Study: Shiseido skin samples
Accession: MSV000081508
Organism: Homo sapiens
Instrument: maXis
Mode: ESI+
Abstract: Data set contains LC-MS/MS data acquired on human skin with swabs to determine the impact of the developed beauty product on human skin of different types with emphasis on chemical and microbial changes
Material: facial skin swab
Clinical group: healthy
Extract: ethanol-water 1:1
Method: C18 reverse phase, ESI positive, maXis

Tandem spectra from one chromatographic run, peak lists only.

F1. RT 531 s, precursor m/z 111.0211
- ++++ >50%: 106.0140

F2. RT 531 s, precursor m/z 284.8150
- ++++ >50%: 279.8983 283.1791 283.2986 283.1190 240.1505
- +++ 20-50%: 283.2020
- ++ 5-20%: 149.1495

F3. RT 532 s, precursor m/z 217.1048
- ++++ >50%: 217.1040
- +++ 20-50%: 200.9251
- ++ 5-20%: 194.9925 178.1449

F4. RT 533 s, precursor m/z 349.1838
- ++++ >50%: 349.1814
- +++ 20-50%: 347.2118
- ++ 5-20%: 278.8984

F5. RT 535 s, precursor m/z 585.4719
- ++++ >50%: 585.4671
- + <5%: 120.9876 570.8640 583.9151 517.4351 418.8657 205.1354 582.3566 518.9319 551.9146

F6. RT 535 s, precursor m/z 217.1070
- ++++ >50%: 217.1082
- ++ 5-20%: 200.9664

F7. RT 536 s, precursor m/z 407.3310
- ++++ >50%: 407.3339
- ++ 5-20%: 169.1598 90.9762 240.8910 316.1784 344.8451 101.0605 405.2561 249.1323
- + <5%: 263.0887

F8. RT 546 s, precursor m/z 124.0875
- ++++ >50%: 124.0865
- ++ 5-20%: 123.0917
- + <5%: 124.1160 124.0362 123.9631 123.1443

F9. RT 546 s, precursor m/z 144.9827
- ++++ >50%: 121.9659 144.9804
- +++ 20-50%: 103.9533
- ++ 5-20%: 130.1724
- + <5%: 125.9204

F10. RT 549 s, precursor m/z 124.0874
- ++++ >50%: 124.0866
- + <5%: 83.0579

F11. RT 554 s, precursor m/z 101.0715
- ++++ >50%: 101.0703
- ++ 5-20%: 82.9379

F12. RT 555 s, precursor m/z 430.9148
- ++++ >50%: 226.9493 386.8827 300.8899 368.8741
- +++ 20-50%: 294.9467 177.1121 398.8618 429.3056 322.8799 165.1197

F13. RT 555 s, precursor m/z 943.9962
- ++++ >50%: 943.9865 291.2179 940.9231 941.4143 347.2523 903.5618
- +++ 20-50%: 942.4003 815.1757 859.6337 157.1177

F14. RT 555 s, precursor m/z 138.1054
- ++++ >50%: 138.1077
- ++ 5-20%: 80.9956 117.9626

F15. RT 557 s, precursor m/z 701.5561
- ++++ >50%: 701.5524
- ++ 5-20%: 699.5285 614.3950 586.8008 117.0903 692.4800 136.0761 699.6411 612.6987 685.1967

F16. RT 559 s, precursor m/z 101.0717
- ++++ >50%: 101.0733
- ++ 5-20%: 101.1139

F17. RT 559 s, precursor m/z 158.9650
- ++++ >50%: 90.9787
- +++ 20-50%: 158.9644

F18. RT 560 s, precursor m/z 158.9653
- ++++ >50%: 90.9773

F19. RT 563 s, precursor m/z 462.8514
- ++++ >50%: 226.9522
- +++ 20-50%: 265.1909 461.2204 326.9236 158.9690 295.9423
- ++ 5-20%: 90.9765 295.0222 280.9542 395.9401

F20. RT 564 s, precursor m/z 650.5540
- ++++ >50%: 650.5474
- ++ 5-20%: 227.2026 334.2783 647.4217 122.1029 402.3286 558.8107 520.7769 647.7055 403.3347

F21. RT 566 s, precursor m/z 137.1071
- ++++ >50%: 137.1050 121.0747

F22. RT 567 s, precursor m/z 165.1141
- ++++ >50%: 165.1110
- +++ 20-50%: 80.9476 125.0824 124.0866 84.0824 124.1069
- ++ 5-20%: 119.0835 110.0667

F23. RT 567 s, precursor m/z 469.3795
- ++++ >50%: 469.3784
- +++ 20-50%: 287.1722
- ++ 5-20%: 403.7774 175.0323 330.8477 158.9658 284.8047 422.7935 226.9494 299.1326

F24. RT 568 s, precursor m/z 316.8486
- ++++ >50%: 315.1794
- +++ 20-50%: 90.9744
- ++ 5-20%: 203.0960 158.9249

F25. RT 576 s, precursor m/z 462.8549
- ++++ >50%: 226.9525 158.9643
- +++ 20-50%: 227.9574 240.9164 350.1806 329.2492 229.0271 433.1928 269.9891 262.1299

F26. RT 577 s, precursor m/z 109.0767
- ++++ >50%: 109.0762
- + <5%: 109.2084 109.1944 109.3293

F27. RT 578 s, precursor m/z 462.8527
- ++++ >50%: 226.9544 158.9629
- +++ 20-50%: 256.9555 300.8824 322.9721 90.9752 253.1618 200.9487 392.9854
- ++ 5-20%: 294.9600

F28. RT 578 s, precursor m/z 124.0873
- ++++ >50%: 124.0875
- ++ 5-20%: 123.0926
- + <5%: 124.0379 123.9678 124.0538 123.0359 124.1666

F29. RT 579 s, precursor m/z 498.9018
- ++++ >50%: 226.9483
- +++ 20-50%: 454.9671 222.9115 322.8586 497.2473 436.8436 333.8376 300.8869 497.3383 442.7686

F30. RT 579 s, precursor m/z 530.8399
- ++++ >50%: 226.9518 259.1416
- +++ 20-50%: 506.0093 512.3085 296.8672 350.9230 527.0298 364.8356 362.9353 420.8038

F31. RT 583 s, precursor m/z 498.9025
- ++++ >50%: 226.9531
- +++ 20-50%: 390.8567 158.9636 331.1282
- ++ 5-20%: 362.9323 156.9721 373.0241 323.1510 380.9880 497.3353

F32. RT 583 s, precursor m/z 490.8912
- ++++ >50%: 240.9225 222.9090 376.8927
- +++ 20-50%: 226.9530 280.9159 300.8929 483.2925 246.8910 354.9041 158.9645

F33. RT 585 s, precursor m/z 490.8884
- ++++ >50%: 240.9187 330.8860
- +++ 20-50%: 376.9077 489.3069 216.9225 226.9637 308.9105 398.8770 400.8385 244.8899

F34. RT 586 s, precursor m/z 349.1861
- ++++ >50%: 349.1851
- +++ 20-50%: 158.9644
- ++ 5-20%: 331.0104

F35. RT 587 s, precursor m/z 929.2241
- ++++ >50%: 929.2222
- +++ 20-50%: 926.6557 355.0961 925.6254
- ++ 5-20%: 271.1665 337.1677 896.5364 228.0425 926.3152 374.0998

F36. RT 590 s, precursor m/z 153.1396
- ++++ >50%: 153.1386
- +++ 20-50%: 96.0782

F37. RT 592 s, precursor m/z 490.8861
- ++++ >50%: 240.9186 308.9057 158.9623
- +++ 20-50%: 222.9075 200.9498 244.8894 422.9807 216.9217 376.8947 359.0754

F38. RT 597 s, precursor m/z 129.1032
- ++++ >50%: 111.0545

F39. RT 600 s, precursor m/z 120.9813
- ++++ >50%: 84.9599
- +++ 20-50%: 102.9708 120.9808
